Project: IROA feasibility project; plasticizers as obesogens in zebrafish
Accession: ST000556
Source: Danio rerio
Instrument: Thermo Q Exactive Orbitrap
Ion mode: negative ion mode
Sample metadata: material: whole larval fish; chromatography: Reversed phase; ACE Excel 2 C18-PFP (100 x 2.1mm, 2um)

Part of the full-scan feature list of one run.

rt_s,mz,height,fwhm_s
41,332.846,5.1e4,1
41,113.035,5.0e4,3
41,209.934,4.9e4,2
41,204.905,4.5e4,1
41,162.983,3.9e4,2
41,276.885,3.8e4,1
41,430.834,3.4e4,2
41,206.902,3.3e4,1
41,394.846,2.9e4,1
41,334.843,2.8e4,1
41,256.876,2.6e4,1
41,478.875,2.6e4,1
41,97.959,2.5e4,2
41,170.893,2.3e4,2
41,197.971,2.2e4,1
42,286.911,1.3e5,2
42,98.955,1.2e5,3
42,353.094,1.1e5,2
42,191.067,9.6e4,2
42,136.918,9.6e4,2
42,271.083,7.4e4,2
42,262.953,7.0e4,1
42,170.902,6.7e4,1
42,108.902,6.2e4,1
42,150.887,6.1e4,1
42,152.884,5.8e4,2
42,228.077,5.4e4,2
42,288.909,5.4e4,2
42,391.040,5.2e4,1
42,426.883,4.1e4,2
42,364.888,4.0e4,2
42,275.088,3.7e4,2
42,243.956,2.8e4,1
42,270.845,2.7e4,1
42,149.009,2.7e4,3
42,378.981,2.6e4,1
42,352.860,2.3e4,1
42,141.030,2.3e4,1
42,79.956,2.3e4,1
42,162.920,2.2e4,1
